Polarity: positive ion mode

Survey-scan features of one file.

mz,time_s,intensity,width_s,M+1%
112.958,5,1.4e1,4,-
117.943,6,2.4e1,6,-
112.964,7,1.6e1,3,-
145.929,8,2.3e1,4,-
118.950,8,1.6e1,6,-
158.964,12,7.0e1,7,-
113.968,12,6.6e1,18,-
128.954,12,3.7e1,26,-
102.017,15,1.4e1,15,-
117.939,16,2.8e1,11,-
145.930,16,2.4e1,3,-
186.954,19,2.3e1,5,-
142.962,19,1.4e1,6,-
128.957,20,3.5e1,5,-
113.970,20,4.2e1,4,-
158.006,20,1.8e1,4,-
130.968,23,5.2e1,10,-
158.001,24,1.8e1,6,-
117.938,25,2.1e1,3,-
158.005,28,2.0e1,5,-
139.969,28,1.5e1,4,-
113.970,30,4.7e1,9,-
117.936,31,1.6e1,4,-
130.967,32,3.7e1,6,-
112.955,33,1.4e1,3,-
158.007,34,1.7e1,5,-
142.964,36,1.6e1,6,-
113.969,38,4.6e1,3,-
158.003,39,1.5e1,3,-
143.959,39,2.1e1,4,-
113.967,40,5.1e1,4,-
128.953,40,2.5e1,2,-
146.165,41,6.3e1,3,-
754.798,42,5.6e1,3,-
841.767,42,3.0e1,3,-
302.889,42,1.6e1,3,-
441.848,43,7.6e1,5,-
450.873,43,7.1e1,3,-
557.815,43,6.5e1,3,-
611.850,43,6.5e1,3,-
416.842,43,6.3e1,3,-
100.029,43,6.2e1,4,-
481.828,43,6.0e1,3,-
256.930,43,5.7e1,3,-
301.881,43,4.8e1,3,-
152.036,43,4.4e1,5,-
870.746,43,4.2e1,3,-
900.718,43,3.8e1,4,-
133.001,43,3.8e1,4,-
559.810,43,3.7e1,3,-
123.044,43,3.6e1,4,-
872.735,43,3.2e1,4,-
232.917,43,3.1e1,3,-
500.852,43,3.1e1,3,-
724.797,43,2.4e1,3,-
186.959,43,2.1e1,5,-
941.702,43,2.0e1,3,-
468.883,43,1.9e1,4,-
760.753,43,1.8e1,3,-
412.896,43,7.7e1,3,-
498.872,43,6.9e1,4,-
386.905,43,6.3e1,4,-
300.891,43,5.9e1,4,-
483.825,43,5.1e1,4,-
645.794,43,4.9e1,3,-
585.847,43,4.7e1,4,-
784.755,43,4.5e1,3,-
783.753,43,3.8e1,3,-
110.684,43,3.7e1,3,-
871.737,43,3.5e1,4,-
105.009,43,3.3e1,5,-
116.991,43,2.9e1,4,-
681.765,43,2.4e1,3,-
514.785,43,2.4e1,4,-
110.550,43,2.0e1,4,-
555.816,44,7.2e1,3,-
215.910,44,7.1e1,4,-
411.899,44,6.6e1,4,-
584.854,44,5.2e1,4,-
703.731,44,4.9e1,3,-
145.940,44,3.4e1,4,-
110.321,44,3.4e1,2,-
115.991,44,3.2e1,2,-
233.920,44,2.8e1,3,-
867.751,44,2.8e1,3,-
567.807,44,2.5e1,4,-
666.713,44,1.5e1,3,-
244.864,44,6.7e1,3,-
556.820,44,5.8e1,3,-
453.862,44,4.2e1,4,-
265.921,44,2.5e1,4,-
117.948,45,3.3e1,4,-
960.408,48,7.9e1,3,-
210.880,48,6.3e1,2,-
133.063,50,6.3e1,4,-
446.728,51,7.4e1,2,-
486.676,51,4.3e1,2,-
322.956,51,3.5e1,3,-
285.003,51,2.2e1,4,-
120.069,51,5.5e1,2,-
350.750,51,2.4e1,3,-
134.053,52,6.5e1,3,-
388.879,52,2.9e1,2,-
310.807,52,7.1e1,3,-
118.090,52,2.2e1,3,-
304.135,55,1.8e1,3,-
432.144,55,6.5e1,3,-
261.028,55,5.8e1,2,-
115.041,55,4.6e1,3,-
351.060,55,2.2e1,5,-
112.054,56,7.9e1,2,-
1032.216,56,7.8e1,3,-
279.035,56,6.7e1,4,-
157.013,56,3.4e1,4,-
149.066,56,2.2e1,5,-
712.141,56,7.2e1,2,-
1578.816,56,6.6e1,3,-
247.040,56,6.3e1,5,-
152.057,56,5.9e1,2,-
451.016,56,3.7e1,3,-
175.112,56,3.1e1,6,-
381.627,57,7.6e1,3,-
174.075,57,7.0e1,2,-
133.059,57,6.4e1,6,-
448.136,57,6.0e1,3,-
475.149,57,5.9e1,3,-
134.046,57,5.9e1,6,-
322.071,57,5.9e1,4,-
381.522,57,4.3e1,3,-
383.648,57,4.2e1,3,-
739.090,57,7.0e1,3,-
1543.194,57,4.7e1,3,-
798.070,57,4.5e1,5,-
1545.187,57,2.9e1,5,-
776.045,58,4.6e1,8,-
1582.144,58,2.0e1,3,-
518.967,59,4.6e1,3,-
965.075,59,3.8e1,4,-
125.025,59,2.1e1,4,-
105.116,59,1.6e1,5,-
494.989,59,2.9e1,5,-
143.035,59,2.0e1,17,-
601.019,60,2.8e1,5,-
222.935,60,2.5e1,4,-
366.088,60,3.0e1,6,-
247.032,61,3.3e1,7,-
138.059,61,1.7e1,6,-
489.159,62,4.6e1,5,-
531.025,62,2.6e1,9,-
874.004,62,2.5e1,5,-
494.982,63,3.4e1,7,-
543.100,63,2.9e1,6,-
261.033,63,3.9e1,5,-
279.036,64,2.7e1,4,-
576.043,64,1.9e1,6,-
517.981,64,1.6e1,3,-
123.054,65,2.0e1,3,-
553.023,65,1.8e1,3,-
141.963,65,1.3e1,6,-
348.044,66,1.6e1,4,-
189.037,67,2.6e1,5,-
169.008,67,1.8e1,4,-
265.004,68,3.1e1,7,-
291.006,68,2.4e1,6,-
261.033,68,2.3e1,6,-
205.947,68,1.9e1,6,-
321.951,69,2.9e1,4,-
275.982,70,4.1e1,14,-
138.056,70,1.6e1,6,-
543.093,72,5.8e1,4,-
145.051,72,1.5e1,7,-
348.045,72,1.4e1,4,-
165.053,73,3.1e1,6,16
362.980,73,4.4e1,7,-
305.981,73,1.7e1,6,-
277.022,74,4.8e1,3,-
275.985,74,3.3e1,9,-
494.984,74,2.5e1,10,-
397.034,74,1.7e1,5,-
139.003,75,2.9e1,4,-
268.941,75,1.7e1,2,-
127.042,75,2.9e1,13,-
437.953,76,1.4e1,3,-
335.947,77,2.1e1,5,-
113.968,77,2.4e1,6,-
432.995,77,1.3e1,6,-
148.061,78,5.3e1,10,-
169.014,79,1.5e1,3,-
460.172,79,5.5e1,4,-
356.137,79,4.7e1,4,-
130.093,79,2.9e1,4,-
101.029,79,1.9e1,7,-
136.061,80,6.2e1,5,-
189.039,80,2.7e1,5,-
338.081,80,2.0e1,5,-
440.000,80,1.6e1,5,-
386.008,80,4.4e1,4,-
124.043,80,4.4e1,4,-
189.035,80,2.4e1,6,-
279.016,80,1.5e1,7,-
115.042,81,2.2e1,12,-
139.006,81,6.8e1,8,-
451.017,81,2.6e1,3,-
215.011,81,1.8e1,7,-
263.009,82,7.0e1,5,-
123.046,82,4.8e1,5,-
438.964,82,3.3e1,6,-
158.964,82,2.1e1,8,-
130.969,82,1.6e1,7,-
128.950,82,1.4e1,3,-
141.960,84,3.3e1,8,-
104.057,85,4.3e1,6,-
128.953,85,1.7e1,5,-
141.965,87,3.2e1,6,-
111.014,87,3.0e1,4,-
147.079,87,1.6e1,4,-
115.042,87,1.5e1,6,-
125.027,88,6.1e1,5,-
464.966,88,2.0e1,3,-
451.956,89,3.2e1,6,-
143.035,89,8.1e1,4,-
141.019,89,7.5e1,5,-
227.012,89,7.5e1,4,-
450.947,89,6.5e1,5,-
187.020,89,3.5e1,3,-
247.122,90,6.3e1,3,-
682.861,90,1.8e1,3,-
338.072,90,6.2e1,2,-
175.025,90,4.3e1,3,-
189.120,90,3.7e1,3,-
187.109,90,2.8e1,3,-
147.030,91,5.5e1,5,-
406.122,91,5.2e1,4,-
263.947,91,2.9e1,3,-
189.037,91,2.2e1,5,-
248.026,91,2.1e1,4,-
348.046,91,5.0e1,5,-
175.108,91,1.9e1,4,-
314.953,91,1.6e1,3,-
229.150,92,5.9e1,4,-
346.105,92,2.1e1,3,-
291.950,92,1.7e1,5,-
127.039,92,1.5e1,7,-
113.970,93,2.4e1,4,-
277.024,93,3.6e1,4,-
153.043,94,2.0e1,5,-
158.960,95,2.6e1,5,-
130.969,96,2.5e1,5,-
256.117,96,3.2e1,6,-
158.965,96,3.0e1,5,-
141.963,97,4.5e1,7,-
256.960,97,2.0e1,4,-
130.052,97,5.3e1,15,-
121.066,97,1.7e1,5,-
130.971,98,2.5e1,7,-
128.961,98,2.3e1,6,-
277.014,99,2.1e1,3,-
170.082,99,1.9e1,9,-
169.012,100,1.4e1,8,-
139.003,101,2.3e1,6,-
643.115,101,2.3e1,5,-
166.058,103,3.7e1,11,-
186.963,105,1.4e1,4,-
124.051,105,3.7e1,5,-
130.055,107,4.1e1,4,-
348.050,107,3.1e1,7,-
148.062,107,1.4e1,6,-
121.067,107,1.4e1,2,-
141.960,108,5.7e1,12,-
158.961,108,4.7e1,7,-
644.112,108,4.8e1,5,-
313.557,108,1.7e1,3,-
514.088,109,8.2e1,5,-
130.052,109,7.2e1,10,-
186.951,109,1.7e1,4,-
308.071,110,1.4e1,5,-
113.037,110,8.1e1,5,-
229.147,111,7.9e1,6,-
205.115,112,3.4e1,4,-
199.939,112,1.3e1,5,-
219.130,112,3.7e1,4,-
189.957,113,4.1e1,6,-
275.553,113,2.9e1,3,-
381.060,113,2.9e1,4,-
355.057,113,7.4e1,5,-
538.088,113,5.4e1,3,-
298.554,113,4.0e1,3,-
213.973,113,3.8e1,4,-
405.979,113,1.3e1,3,-
241.148,114,5.7e1,7,-
152.055,114,5.5e1,5,-
221.087,114,2.3e1,4,-
113.966,114,3.3e1,5,-
247.118,115,3.5e1,8,-
169.012,115,4.5e1,5,-
170.045,115,3.7e1,4,-
189.121,115,3.1e1,4,-
260.153,118,4.6e1,7,-
121.067,118,3.5e1,5,-
247.121,119,4.4e1,5,-
241.149,119,3.4e1,8,-
219.129,120,4.3e1,4,-
260.180,121,2.6e1,3,-
193.122,121,1.8e1,5,-
116.073,122,2.8e1,7,-
288.189,122,4.0e1,5,-
385.231,123,2.7e1,3,-
186.078,124,2.3e1,4,-
253.105,124,1.6e1,7,-
141.964,125,4.7e1,4,-
239.098,125,3.1e1,4,-
261.137,126,6.6e1,3,-
186.955,126,1.7e1,5,-
246.137,127,2.5e1,3,-
143.958,127,1.4e1,7,-
215.134,128,1.6e1,4,-
123.045,129,1.7e1,4,-
203.135,130,3.6e1,2,-
230.156,130,2.1e1,4,-
141.960,130,5.1e1,19,-
478.076,130,4.7e1,4,30
130.971,130,4.3e1,14,-
568.085,131,4.6e1,4,-
158.961,133,6.1e1,15,-
186.954,134,2.2e1,10,-
304.133,134,1.6e1,7,-
269.102,134,3.5e1,4,-
203.136,136,7.7e1,3,-
351.091,136,4.3e1,2,-
335.117,136,3.9e1,3,-
160.075,136,3.3e1,4,-
128.954,137,4.4e1,36,-
141.046,138,1.3e1,5,-
538.086,138,7.0e1,4,-
140.051,138,1.5e1,4,-
166.084,139,1.8e1,3,-
189.121,139,7.4e1,3,-
286.119,139,3.3e1,4,-
388.194,139,3.0e1,5,-
346.181,140,2.2e1,6,-
102.017,141,1.5e1,2,-
141.962,141,4.6e1,13,-
179.047,142,4.5e1,7,-
215.133,142,3.0e1,11,-
158.962,143,8.1e1,25,-
111.022,143,1.8e1,15,-
128.956,144,3.3e1,7,-
305.104,145,4.0e1,4,-
321.077,146,4.4e1,4,-
328.185,146,3.5e1,4,-
121.090,146,1.8e1,4,-
169.051,146,3.1e1,4,-
389.176,147,2.3e1,3,-
186.957,148,2.6e1,3,-
248.134,148,1.8e1,3,-
158.003,149,3.9e1,19,-
288.180,149,2.4e1,4,-
286.157,150,3.6e1,3,-
116.076,150,2.4e1,3,-
111.025,151,1.4e1,5,-
376.147,151,2.5e1,4,-
745.309,153,4.2e1,6,-
107.054,153,2.9e1,5,-
188.027,154,1.6e1,4,-
435.141,154,1.5e1,6,-
111.991,155,1.6e1,3,-
344.064,155,4.5e1,4,-
137.061,155,4.4e1,2,-
338.090,155,4.2e1,7,-
141.960,156,4.3e1,15,-
206.037,156,2.1e1,3,-
111.022,157,1.8e1,7,-
398.132,157,1.9e1,5,-
114.974,157,1.4e1,7,-
317.163,158,4.1e1,2,-
332.168,158,2.3e1,3,-
369.979,158,5.5e1,3,-
169.047,158,1.9e1,3,-
228.123,158,1.4e1,3,-
155.033,159,3.4e1,4,-
137.026,159,2.5e1,3,-
195.116,159,1.7e1,3,-
203.134,159,6.9e1,4,-
261.033,159,4.2e1,4,-
318.175,159,3.9e1,3,-
217.098,160,2.3e1,3,-
535.212,160,1.5e1,2,-
186.960,160,2.6e1,3,-
422.138,162,5.9e1,4,-
120.081,162,1.4e1,5,-
441.123,162,6.8e1,4,-
145.933,163,1.3e1,6,-
272.151,163,2.0e1,3,-
304.172,163,2.0e1,4,-
279.128,164,6.2e1,3,-
281.141,164,5.2e1,4,-
331.179,164,1.9e1,2,-
247.101,166,1.4e1,5,-
143.116,166,1.6e1,4,-
260.154,167,5.8e1,3,-
